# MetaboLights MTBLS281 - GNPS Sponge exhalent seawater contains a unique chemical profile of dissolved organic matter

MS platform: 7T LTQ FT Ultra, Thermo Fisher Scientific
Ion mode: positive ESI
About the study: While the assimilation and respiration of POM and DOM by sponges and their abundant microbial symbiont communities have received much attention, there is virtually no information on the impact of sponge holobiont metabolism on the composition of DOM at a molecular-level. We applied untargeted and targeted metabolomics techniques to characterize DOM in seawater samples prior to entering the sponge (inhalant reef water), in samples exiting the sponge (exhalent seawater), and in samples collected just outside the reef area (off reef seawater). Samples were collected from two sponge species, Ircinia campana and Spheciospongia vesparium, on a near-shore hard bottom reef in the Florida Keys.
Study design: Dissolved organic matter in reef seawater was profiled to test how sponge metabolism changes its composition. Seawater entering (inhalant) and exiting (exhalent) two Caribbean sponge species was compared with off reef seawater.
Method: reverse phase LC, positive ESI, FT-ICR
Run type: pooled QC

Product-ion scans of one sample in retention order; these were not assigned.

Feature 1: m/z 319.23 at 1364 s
        mass       height
=========================
    165.0510            3
    182.0029            3
    189.0482            3
    217.1438            4
    241.0882            4
    255.1608            6
    257.2265            4
    259.2151            5
    260.1106            6
    261.1971            4
    273.1593           11
    275.2071            7
    277.2452            5
    283.2128            9
    291.1181            6
    301.1588          100
    302.1808            6
    319.2345           20

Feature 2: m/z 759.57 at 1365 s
        mass       height
=========================
    388.1246           23
    546.7944           32
    549.2463           15
    557.1316           25
    583.4378           25
    585.5488           33
    631.0797           24
    647.1581           27
    651.1896           48
    653.5334           29
    698.2525           15
    701.1070           32
    711.1979           38
    716.4017           32
    724.1580           30
    741.2799          100
    741.9568           22
    749.9682           38

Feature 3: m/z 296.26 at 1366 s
        mass       height
=========================
    109.0744            4
    197.0350            5
    214.1791            5
    236.1680           13
    237.2544            7
    250.2464            8
    251.1880            9
    252.1419            6
    254.0524           10
    255.0650            7
    260.1814            6
    261.1306           12
    264.1566            6
    266.0447            8
    268.2533            9
    269.1119            4
    278.1182          100
    279.1718           42

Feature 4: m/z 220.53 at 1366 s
        mass       height
=========================
    134.8814           10
    135.9548            9
    150.0763            9
    160.1999           14
    161.0637           13
    162.0963           13
    164.1871           19
    174.9964           28
    175.9675           11
    177.0484           30
    178.0313           26
    179.2038           23
    191.9859           30
    193.0804           27
    202.0421          100
    203.0000           85
    204.0941           37
    204.8610           12

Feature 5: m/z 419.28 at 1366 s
        mass       height
=========================
    261.0266           13
    273.0054            5
    289.3062            5
    291.1274            9
    301.3478            4
    322.2434            3
    355.2726            7
    357.2050            8
    359.0792            4
    361.2179           12
    365.2141            4
    372.7818            4
    373.3276            8
    375.1952           10
    383.2967           12
    391.1836            6
    401.1886          100
    402.1381           10

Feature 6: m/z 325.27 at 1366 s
        mass       height
=========================
    149.0072            3
    150.9521            3
    168.9161            3
    196.8969           15
    225.0087            4
    244.2590            3
    253.2269            5
    266.1355            3
    267.1934            3
    268.1221           20
    269.1301          100
    271.1731            5
    279.2183            7
    281.0252            4
    288.9897            7
    297.2665            6
    307.1503           73
    308.1952            8

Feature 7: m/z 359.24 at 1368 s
        mass       height
=========================
    185.0031            7
    213.2243            4
    231.0693            5
    242.9838            4
    263.1253            9
    271.2926            7
    279.2806            5
    299.3165           10
    300.3069            5
    301.1581            6
    313.1378           12
    314.1925            8
    315.1952           11
    323.1380           15
    326.8120            6
    340.2994            5
    341.1787          100
    342.0194            6

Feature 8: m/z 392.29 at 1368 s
        mass       height
=========================
    148.9240           32
    149.9997            7
    169.1244            7
    261.0432            7
    276.0248            6
    280.0705           14
    319.0082            6
    330.0469            9
    334.3535            6
    336.4177            7
    346.2085           19
    347.2805            8
    347.7923            8
    348.3586           10
    360.1789            8
    370.7477            6
    374.1345          100
    375.2462           12

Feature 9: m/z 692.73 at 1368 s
        mass       height
=========================
    293.1445           11
    330.1744           11
    447.8829           16
    526.5033           11
    576.2299           15
    578.9990           13
    581.7266           23
    602.9839           14
    617.3460           28
    636.0545           12
    638.6161           18
    647.5706           14
    648.2434           21
    657.3000           25
    662.8215           12
    674.1614           56
    674.7360           28
    675.3796          100

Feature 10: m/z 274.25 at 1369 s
        mass       height
=========================
    168.9659            5
    182.0903            4
    202.2581           10
    213.0503            5
    214.0922           16
    216.2293           12
    217.1589            4
    218.1812            8
    228.1181           23
    229.2833            7
    230.0944            9
    231.0826            7
    239.1726            5
    242.1950            7
    245.2982            6
    246.1316           33
    256.0493          100
    257.1135           36

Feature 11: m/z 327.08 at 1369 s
        mass       height
=========================
    152.0264           10
    153.0759           24
    215.0009           97
    228.0490           34
    229.1449           44
    229.8831            5
    232.9404          100
    234.0640            8
    251.1323           23
    253.1848            5
    267.1775            5
    270.0892            7
    281.2604           18
    291.0358           19
    299.3553            9
    308.1976           15
    309.1660           84
    310.1997            6

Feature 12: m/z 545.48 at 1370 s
        mass       height
=========================
    255.2974           24
    279.0199           13
    405.1358           21
    417.4134           12
    432.2447           22
    437.3617           13
    447.1613           16
    467.3832           12
    483.2346           19
    486.1900           12
    499.3237           32
    500.4458           28
    501.1608           14
    509.1731           26
    515.9930           14
    526.7207           18
    527.2547          100
    528.2936           59

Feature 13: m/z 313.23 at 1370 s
        mass       height
=========================
    222.2578            3
    229.1870            5
    232.2282            5
    239.1223            8
    240.2277            5
    251.1729            5
    253.2163           22
    254.0617            7
    267.1085           16
    268.1913           11
    269.0858            6
    270.1189            6
    271.1717            5
    277.2360           13
    285.1664           10
    286.1608            3
    295.1945          100
    296.2418           15

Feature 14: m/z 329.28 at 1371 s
        mass       height
=========================
    113.9514           44
    130.1255          100
    132.8960            4
    156.1476           92
    158.2071            8
    159.0535            4
    200.0143           29
    201.2511            4
    233.0542            5
    248.2788            4
    269.0568           16
    283.1732           13
    284.0545           14
    287.2152           71
    293.1404            4
    301.2188            5
    311.1493           56
    312.1666           14

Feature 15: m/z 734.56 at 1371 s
        mass       height
=========================
    308.1580           28
    324.3726           24
    352.1825           39
    367.9189          100
    422.2447           46
    525.5429           25
    548.4898           37
    562.8990           50
    585.4575           32
    607.4307           42
    640.4463           28
    652.7828           50
    659.0297           22
    662.0322           37
    673.0036           69
    675.1099           26
    690.2856           23
    717.1300           23

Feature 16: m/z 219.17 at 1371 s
        mass       height
=========================
    120.9477            3
    134.9820            4
    147.1107            2
    149.0860            2
    151.1172            2
    161.0101            3
    163.0596            4
    173.0494            3
    174.9805            4
    177.0440            5
    178.1541            2
    187.0061            2
    188.9858            2
    191.0461            3
    201.0196           17
    202.0344            4
    203.0763          100
    203.9903            2

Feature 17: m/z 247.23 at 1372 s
        mass       height
=========================
     88.9670            3
    106.9405           15
    124.1600            9
    161.0659            7
    173.0488            4
    176.0165            4
    187.0386            7
    189.0937            5
    191.0396            6
    200.9796           11
    202.1428            5
    203.1479            7
    205.0280           19
    217.2605            4
    219.2175           11
    229.1063          100
    230.0371           11
    232.0456            6

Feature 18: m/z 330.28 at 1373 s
        mass       height
=========================
    113.9627           45
    115.1128           21
    130.0013           98
    131.0647           70
    155.9794           67
    157.0088           68
    157.8819           14
    164.1190           11
    200.1269           22
    201.0457           27
    258.1454           15
    270.1555           44
    270.9292           12
    284.0237           25
    287.0880           26
    288.3055           81
    312.1573          100
    312.9200           43

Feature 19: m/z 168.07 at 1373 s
        mass       height
=========================
     95.9871            4
     97.1236            3
     98.0253            9
     98.9864            2
    107.9464           10
    109.0217            5
    112.0768            2
    122.9904            2
    123.9794           26
    125.1021            7
    125.9919          100
    127.0010            7
    135.9772            1
    138.0750           23
    139.0838            2
    139.9198           20
    149.9598           28
    151.0082            6

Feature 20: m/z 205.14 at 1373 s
        mass       height
=========================
    123.0987           12
    126.9588           11
    135.0544           11
    145.1190            8
    147.0981            9
    148.9804           18
    158.9837           16
    159.9612            7
    160.9805            9
    161.9657            8
    163.1116           21
    164.1013            9
    169.1193           14
    177.1052           22
    186.9803           83
    188.1682           18
    188.9925           14
    190.1064          100

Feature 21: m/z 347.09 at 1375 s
        mass       height
=========================
    121.0016            5
    135.0606            5
    147.1217            5
    149.0756            6
    161.0987            4
    174.1518            5
    191.1125            7
    201.2379            6
    202.1716            4
    214.2227            6
    219.0889          100
    288.1536            3
    301.1191            6
    302.1605            4
    311.0691            4
    319.0508            3
    328.1823           14
    329.1111           31

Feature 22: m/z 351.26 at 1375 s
        mass       height
=========================
    180.0271           12
    222.0352           25
    223.2303           12
    234.9461            7
    252.8995            4
    265.1661            4
    271.0971            4
    287.2769            6
    291.2345           10
    297.2951            8
    305.1451           20
    309.2249           62
    315.0333           19
    319.3084           10
    323.1593           11
    332.1617            4
    333.1023          100
    334.1052           21

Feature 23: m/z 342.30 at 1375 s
        mass       height
=========================
    212.1006            4
    235.0124            2
    254.9081            5
    278.1814            3
    281.2942            2
    282.2177            7
    296.0328           13
    297.1174          100
    298.3528            8
    300.2325            5
    306.1513            3
    307.0244            3
    310.2077            8
    314.3384            3
    324.1563           62
    325.0870           21
    325.7309            2
    328.3422            4

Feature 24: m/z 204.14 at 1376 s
        mass       height
=========================
    125.9639           48
    138.0288            8
    144.0432            3
    148.0952            5
    162.1964            4
    167.9740           33
    176.0684            4
    185.9748           73
    189.1261          100

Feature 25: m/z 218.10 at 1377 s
        mass       height
=========================
    126.0316           36
    139.8812            9
    157.8946           14
    161.0643            7
    162.0750           25
    167.9428           71
    172.1399           13
    173.9639           10
    174.9991           10
    176.0419           37
    176.9107           33
    185.9581           43
    188.1509            9
    189.0769            8
    190.0326           20
    200.1011          100
    201.0303           18
    203.0124           24

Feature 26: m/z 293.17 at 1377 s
        mass       height
=========================
    149.0306           12
    166.9603           11
    176.9372            5
    191.1824            5
    217.1480            3
    219.1823           33
    220.0467           15
    231.1928            4
    233.1842            5
    236.9964            6
    247.0902           12
    250.9867            5
    257.0089           10
    261.0070            8
    265.2073           10
    274.1982            7
    275.1302          100
    276.2029            9

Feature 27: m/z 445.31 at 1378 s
        mass       height
=========================
    261.1184            5
    302.0810            5
    317.0491            7
    318.2495            8
    353.1385           12
    367.0113            6
    373.2429            9
    377.0614            5
    385.3527           15
    399.2831           11
    400.2997            9
    401.0762           13
    401.8029            5
    409.2406           18
    414.9490            8
    426.2382            6
    427.1847          100
    428.1053           19

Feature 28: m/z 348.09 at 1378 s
        mass       height
=========================
    149.9745            7
    174.0671           19
    202.2322            7
    203.0699            7
    214.1878           15
    219.1906           25
    220.1063          100
    221.0792           10
    228.8579            9
    245.1551            8
    274.0732            8
    288.3328            7
    302.1607           14
    303.2493           13
    305.1220           11
    311.2381           13
    329.1816           48
    330.1604           98

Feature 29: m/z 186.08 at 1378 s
        mass       height
=========================
     59.9126            3
     88.0265            2
     97.0554            1
     98.0832            2
    113.0944            2
    117.0588            1
    125.9623           32
    126.9369            8
    127.9891            3
    130.0086            5
    138.0934            4
    140.1168            3
    142.0666            2
    143.9938           30
    150.0714            5
    158.2014            1
    165.1772            2
    167.9687          100

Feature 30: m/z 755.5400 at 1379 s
        mass       height
=========================
    291.1285            8
    461.1169            4
    487.5746            6
    498.2275            6
    517.1786            5
    572.6015           12
    581.8730            4
    593.3809            9
    594.8361           20
    668.2429            8
    695.3199           12
    696.3011          100
    705.3940            9
    711.8465            6
    719.0293           27
    727.1976            6
    727.7789            4
    737.3306           28

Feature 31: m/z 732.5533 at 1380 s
        mass       height
=========================
    389.2390           21
    469.2505           34
    476.2841           21
    496.3692           24
    574.0880           20
    632.4786           34
    633.5992           40
    644.5154           35
    655.1179           42
    661.8391           34
    672.4418           98
    687.2206           70
    688.2892           50
    697.5853           20
    702.1372           67
    713.6693           93
    714.4786          100
    715.3531           43

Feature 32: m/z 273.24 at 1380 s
        mass       height
=========================
    128.0867           10
    159.0424           15
    170.8828            6
    175.1785            8
    203.2139           11
    211.9126            6
    213.0511           12
    213.9610           34
    215.2014            9
    227.1218           36
    227.9850           16
    229.1579           15
    231.1722            6
    232.1247           14
    241.0232           10
    245.2015           24
    255.1522          100
    256.0509           47

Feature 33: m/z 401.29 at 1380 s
        mass       height
=========================
    243.2065            6
    273.1272           16
    287.2092            6
    288.9296            5
    293.2032            6
    326.9566            6
    337.2177            5
    338.1325           13
    341.1581            9
    353.4374            7
    355.1617           22
    356.1356           13
    357.1959            9
    359.6921            5
    369.0272            7
    383.0935          100
    384.1425           30
    392.3907            7

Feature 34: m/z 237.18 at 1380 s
        mass       height
=========================
    111.0166            6
    126.9568           10
    129.0459           12
    133.0945           16
    135.1560            5
    151.0441            5
    167.0506            5
    176.9769           18
    178.1183            8
    179.0196            4
    181.0656           20
    191.0701            9
    193.1511            5
    195.0416           15
    201.0140           14
    209.2242           15
    219.0473          100
    220.1087           11

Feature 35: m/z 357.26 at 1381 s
        mass       height
=========================
    217.1960            2
    230.1175            4
    242.1735            2
    243.0580            2
    255.2382            2
    282.6900            2
    286.2003            2
    294.0253            2
    295.3093            2
    297.0947            2
    303.2589            2
    309.2291            2
    311.1952            8
    315.2630            3
    329.3506            3
    339.0482           33
    340.2659            5
    357.2607          100

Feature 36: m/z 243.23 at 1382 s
        mass       height
=========================
    112.9309           19
    158.9881            4
    168.8824           35
    172.0554            7
    173.0586            7
    180.9766            5
    182.9646           13
    187.1917            6
    193.2183            7
    197.0668            7
    199.1788            5
    201.0627            6
    202.0585            7
    207.0828           10
    211.0182           30
    215.2605            7
    225.0261          100
    225.8901            8

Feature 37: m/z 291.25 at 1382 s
        mass       height
=========================
     88.9232           18
    132.9287           20
    151.0003          100
    171.0342            5
    178.9998            6
    217.0992            7
    227.0625            5
    229.1168            9
    230.0914            5
    232.1290            9
    245.1057           11
    246.1220           12
    247.1363            9
    249.1304           11
    254.9173           10
    263.1337           12
    273.0175           82
    274.2104           21

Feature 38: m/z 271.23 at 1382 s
        mass       height
=========================
    137.0643            3
    149.0116            6
    163.0597            5
    174.8368            3
    197.0360            4
    210.9516            5
    212.1934            3
    213.1617            4
    215.0430           10
    217.1274            4
    225.0836            7
    225.9138            4
    227.0974            5
    229.0533            9
    230.9790            3
    235.1043           17
    243.1756            9
    253.0232          100

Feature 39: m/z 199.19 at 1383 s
        mass       height
=========================
     81.0033           11
     82.9531            9
     84.0663           15
     94.0765            7
     96.0002           11
     96.9500           17
     98.0273            7
    108.0279           11
    129.0535           12
    139.8979           11
    142.9942            8
    153.0498            7
    157.1281           26
    163.0119            9
    170.9730           23
    181.0541          100
    182.0138            8
    184.0915            9

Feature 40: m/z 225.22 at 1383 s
        mass       height
=========================
     83.0980           11
     95.0611            9
     97.0193           13
    109.0786            9
    111.0266            6
    123.1469           11
    124.9911            9
    137.0570            5
    151.1135           12
    165.0005           10
    179.0580            9
    183.0873            8
    183.9984            7
    189.0636           11
    197.0868           15
    207.0697          100
    207.9819           14
    210.0082            5

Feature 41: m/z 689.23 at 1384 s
        mass       height
=========================
    367.3193           13
    368.0624           19
    384.2821           13
    441.0962           32
    557.3448           16
    579.3313           15
    624.8885           17
    625.4059           20
    627.2958           23
    638.5950           14
    643.1483           24
    645.4227           35
    653.1189           21
    653.6885           25
    662.2033           14
    670.5764           58
    671.1664          100
    671.7999           26

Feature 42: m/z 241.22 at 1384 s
        mass       height
=========================
     80.9887           14
     94.9807           14
    108.9494           40
    120.9863            7
    122.9617           23
    135.0853           29
    141.0620            8
    149.1704           31
    180.9768           10
    181.9213            8
    185.0818           10
    195.1811           13
    198.9467           18
    205.2189           31
    209.0461           12
    212.9772           12
    223.1109          100
    224.2438           16

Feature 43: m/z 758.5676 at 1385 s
        mass       height
=========================
    367.0105           33
    414.2029           31
    442.3130           28
    504.5599           57
    542.9254           41
    612.5526           27
    617.4891           38
    649.5971           67
    676.4486           34
    689.0310           38
    698.5681           31
    722.4000           34
    723.0886           91
    728.3293           40
    739.9692           90
    740.9702           38
    741.5023           45
    749.2462          100

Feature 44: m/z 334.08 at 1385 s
        mass       height
=========================
    178.0450            5
    232.2089            6
    246.1822            5
    255.1987            5
    264.2537            5
    272.1169            5
    273.1827            6
    274.1295            6
    288.2358           19
    289.2941           20
    290.2085           14
    292.1782            6
    297.1497           11
    298.0991           14
    306.1828           15
    315.0826           31
    316.1542          100
    324.0117            7

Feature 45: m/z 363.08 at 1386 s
        mass       height
=========================
    163.1399            4
    217.1062           14
    217.9946            3
    230.0752            4
    235.1940            4
    246.0922            4
    274.0319            3
    305.1723            6
    316.3950            7
    317.1859            8
    318.2207            5
    319.0533            3
    327.1324            9
    330.2372            3
    333.2375            3
    344.1244           18
    345.0565          100
    346.0773            4

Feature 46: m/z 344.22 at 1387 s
        mass       height
=========================
    119.0886            1
    173.0319            1
    175.0401           10
    176.1231            2
    213.0193            4
    283.9896            1
    288.2527           23
    289.1813            2
    290.3604            2
    300.2086            4
    302.3070            2
    306.1769            2
    308.1905            3
    316.2208            1
    324.2866            1
    325.2095           10
    326.2288          100
    329.1136            1

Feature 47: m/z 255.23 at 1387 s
        mass       height
=========================
     95.0685            4
    123.0252            4
    130.0246            5
    181.0600            6
    185.1223            5
    195.0136            4
    196.0148            7
    199.1532            4
    209.0545           10
    211.2419            4
    213.0968           12
    219.2537           19
    222.1145            4
    223.1913            4
    227.2231            8
    228.1331            4
    237.1388          100
    238.1444            5

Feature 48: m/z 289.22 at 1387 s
        mass       height
=========================
    173.1216           11
    177.0715            4
    187.1115           23
    189.2029            4
    203.1622            8
    215.1298            5
    216.2267            6
    229.1290            7
    230.2478            8
    243.1189            9
    244.2388            6
    245.2423            6
    247.1112           12
    253.1982           21
    261.1285           14
    261.9425            5
    271.1391          100
    272.0508           13

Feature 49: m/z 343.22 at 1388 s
        mass       height
=========================
    119.0526            1
    133.1386            2
    147.0088            1
    155.0872            1
    169.0214            2
    175.0646           13
    176.1262            8
    211.1304            6
    212.1292            3
    254.9880            1
    288.2471           14
    289.2384           26
    297.0956            2
    306.3362            2
    307.2025            3
    324.1384           64
    325.1980          100
    326.1473            2

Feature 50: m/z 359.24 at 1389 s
        mass       height
=========================
    215.2324            8
    223.1934            4
    227.7588            6
    232.1027            6
    247.1797            5
    289.0749            6
    297.2150            5
    299.2917            5
    301.0666            6
    314.1219            6
    315.0655            8
    316.2184           12
    323.1581           16
    326.9814           13
    331.3957            7
    340.1940           15
    341.1071          100
    342.2620            8

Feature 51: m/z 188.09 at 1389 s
        mass       height
=========================
     83.9560            5
     99.8527            2
    109.9054            4
    111.0598            8
    125.9335           64
    128.0871           18
    129.0754            7
    130.0152            3
    141.9568            7
    146.1169            6
    151.8867            3
    156.1269            5
    159.1369            3
    160.0509            9
    168.2054            4
    170.1171          100
    171.1251            3
    173.0885            4

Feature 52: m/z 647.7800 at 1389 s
        mass       height
=========================
    249.0020           11
    289.2466           11
    393.2339           15
    413.1774           11
    470.3824           15
    542.2281           13
    566.1202           11
    567.3055           14
    585.3795           20
    588.3835           18
    593.0154           18
    603.3787           30
    610.9613           21
    616.0797           25
    617.3879           13
    620.5161           13
    629.2695          100
    630.1281           13

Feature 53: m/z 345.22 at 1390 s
        mass       height
=========================
    157.0486            2
    175.0603           13
    176.0594            8
    213.0868            4
    213.9942            5
    217.1905            3
    288.1995           13
    289.2180           23
    291.3187            2
    299.0700            2
    300.1526            2
    301.2341            2
    307.1241            2
    309.1637            2
    317.0284            2
    326.1555           56
    327.1596          100
    328.1123            4

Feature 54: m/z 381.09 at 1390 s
        mass       height
=========================
    235.1669           10
    246.0833            6
    248.1013            7
    253.1818            6
    265.0193            8
    309.0451            7
    321.1700            9
    325.0148            6
    335.0435           19
    337.3579           18
    345.0433           11
    349.0791            5
    351.2318            8
    353.0593           12
    362.1679           32
    363.0473          100
    363.6524            6
    364.3348            7

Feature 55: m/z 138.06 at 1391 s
        mass       height
=========================
     81.9897           13
     94.9541            6
     96.9792          100
     98.0833            1
    110.0125           50
    120.0147           24
    120.8892           20
    123.1642           12

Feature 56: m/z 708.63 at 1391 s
        mass       height
=========================
    255.0589           15
    351.0576           21
    364.4435           15
    439.5385           38
    511.5401           31
    512.7549           25
    562.2873           24
    641.3618           33
    655.0135           42
    663.2735           60
    673.0995           15
    677.7283           34
    682.1812           22
    685.1625           16
    689.9268           43
    690.6718          100
    695.1407           14
    699.5898           42

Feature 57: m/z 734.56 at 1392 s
        mass       height
=========================
    234.0921           74
    395.2362           30
    445.0395           26
    494.2259           34
    561.4935           39
    611.0864           67
    651.1775           40
    654.2543           26
    674.4559           32
    677.1967           25
    691.0090           98
    698.3465           65
    698.9908           48
    702.1558           35
    702.9379           70
    716.1227           63
    717.1006           28
    717.9609          100

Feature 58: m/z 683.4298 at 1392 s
        mass       height
=========================
    339.3987           34
    475.0238           42
    518.4291           40
    532.2441           24
    555.2824           30
    585.2253           25
    621.4062           32
    622.2399           30
    623.3054           29
    624.7579           27
    625.3336           24
    639.2564           67
    652.1692           24
    652.8463           23
    664.6940           58
    665.2651          100
    665.9697           35
    666.9097           38

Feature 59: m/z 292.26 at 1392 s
        mass       height
=========================
    147.0936            3
    166.0657            3
    196.1236            3
    219.1581          100
    228.2109            4
    230.1061            5
    233.0734            4
    234.8153            6
    236.0819            6
    246.1009           10
    247.1857            3
    248.9507            4
    250.1760            7
    256.8182            3
    260.0794            3
    264.1023            5
    274.1013           46
    275.0609           19

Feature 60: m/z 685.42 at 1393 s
        mass       height
=========================
    219.8032           39
    420.2835           34
    460.3059           51
    475.3425           75
    486.8276           78
    525.1840           36
    552.7665           30
    565.3794           41
    587.1699           52
    592.6874           52
    641.1635           42
    649.4898           83
    650.1310           38
    650.7443          100
    654.7629           44
    657.3090           57
    667.0836           79
    667.9515           63

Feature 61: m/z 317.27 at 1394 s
        mass       height
=========================
    189.0986            4
    197.0516            4
    201.0756            3
    207.1406            3
    209.1256            3
    223.1412            4
    253.1860            4
    257.1401            7
    258.1864            3
    261.0707            3
    271.0925           18
    272.1483            3
    275.0562            5
    281.1875           10
    284.9935            4
    289.1243            3
    299.0461          100
    300.1089            7

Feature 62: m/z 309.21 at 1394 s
        mass       height
=========================
    161.1990            4
    165.0601            4
    221.0422           29
    231.0615            4
    236.0968            8
    236.9704            4
    240.1261            4
    241.1742            4
    249.2308            9
    253.0760           57
    263.1319           20
    264.8743            7
    273.1859            7
    277.0204           30
    281.0651           14
    290.2890           10
    291.1529          100
    292.2370           10

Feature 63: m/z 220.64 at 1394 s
        mass       height
=========================
    136.0416           11
    148.1967            7
    149.0983            9
    151.0633           10
    161.0372           17
    163.1695           15
    164.0742            7
    173.9964            9
    175.1331           27
    176.1305           15
    177.1407           27
    178.0514           32
    179.1749           29
    192.0721           21
    192.9560           23
    202.0727           99
    203.0783          100
    204.0651           22

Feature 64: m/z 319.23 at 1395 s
        mass       height
=========================
    209.1675            4
    217.2256            5
    218.9718            4
    223.0161            9
    229.0047            3
    231.0748            4
    243.1375            5
    245.2002            4
    255.1269            3
    259.1429           10
    273.0806           18
    275.2120            8
    277.0157            9
    283.1130           16
    287.0432            4
    290.9753            8
    301.0430          100
    302.0158           15

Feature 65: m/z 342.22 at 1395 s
        mass       height
=========================
    105.1070            1
    118.9718            2
    133.1299            1
    154.9760            1
    175.0690           13
    209.1387            1
    211.1126            4
    288.1949           28
    297.1540            2
    306.2719            2
    323.6754            2
    324.1926          100
    325.0939            1

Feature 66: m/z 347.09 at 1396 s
        mass       height
=========================
    135.0689            4
    147.1223           11
    149.1179            4
    159.1146            4
    173.1263            3
    174.2049            5
    191.2461            8
    201.1081           13
    202.1968            5
    214.1404            5
    219.1171          100
    220.1592            7
    289.1167            5
    301.1656            3
    302.1809            3
    311.3034            4
    328.1404           12
    329.1333           36

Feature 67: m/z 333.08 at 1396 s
        mass       height
=========================
    191.2408            5
    269.1604            6
    273.2486            8
    277.2193            5
    287.0196           35
    289.2766           11
    297.1725           21
    304.9295            5
    314.1599           32
    315.1114          100
    316.0465           12

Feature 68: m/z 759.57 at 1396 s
        mass       height
=========================
    343.2651           21
    346.4062           18
    377.2845           32
    463.6777           27
    485.2843           16
    530.1195           14
    600.3032           19
    613.1462           23
    630.3148           15
    640.4969           18
    680.4706           51
    684.9949           25
    714.1899           34
    724.0535           39
    730.1170           36
    741.1406          100
    742.3828           24
    750.1406           38

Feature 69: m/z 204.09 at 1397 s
        mass       height
=========================
    122.1354            2
    126.0176           65
    134.1712            3
    136.1602            2
    138.0443           16
    144.0797            4
    148.1914            2
    162.0664            8
    163.1521            2
    167.9540           50
    176.0977            4
    186.0520          100
    187.0959            6
    188.0258            1
    189.1269            9

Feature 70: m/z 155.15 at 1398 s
        mass       height
=========================
     58.9125            2
     69.9262            3
     72.9366          100
     80.9316            4
     84.0296            2
     97.0383            3
    109.0142            9
    111.1403            3
    112.0768            2
    113.0633            6
    113.8929           32
    122.9189            2
    126.0125            4
    126.9637            4
    137.0830           28
    138.1411           11

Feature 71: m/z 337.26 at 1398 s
        mass       height
=========================
    173.1237            4
    207.0741            4
    213.1796            3
    239.2782            4
    261.1511            3
    277.1971            3
    279.0890            7
    291.3550            9
    292.1617            3
    292.7587            5
    293.3259            4
    294.2056            4
    301.2224           14
    305.1498            3
    309.0560            8
    319.1774          100
    320.2627           12
    327.7390            4

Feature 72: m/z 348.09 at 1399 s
        mass       height
=========================
    136.0015            4
    147.0442            6
    148.1205            7
    150.1875            3
    161.9990            4
    174.0545            6
    192.0694            5
    202.0728           10
    219.1199           33
    220.0603          100
    221.1881            5
    284.9011            3
    288.2390            4
    304.2524            6
    306.2721            4
    329.1446           27
    330.0853           46
    331.0682            8

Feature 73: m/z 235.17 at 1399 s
        mass       height
=========================
    122.9378            3
    161.1313            2
    163.0605            1
    175.1221            3
    175.9973            2
    179.0002          100
    189.0975            5
    191.0856            1
    193.0752            4
    203.2489            1
    207.0845            4
    216.9592           19
    218.1698            2
    219.1558            2

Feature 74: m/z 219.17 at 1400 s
        mass       height
=========================
    109.0175            5
    121.0737           11
    134.9788           25
    145.0138            8
    147.0956           11
    149.0404           19
    159.1647           15
    161.0803           26
    163.1234           12
    173.0625           13
    175.1424            7
    177.1074           26
    178.0492            6
    186.9368            5
    191.1467           27
    201.0634           57
    202.0703           16
    203.1531          100
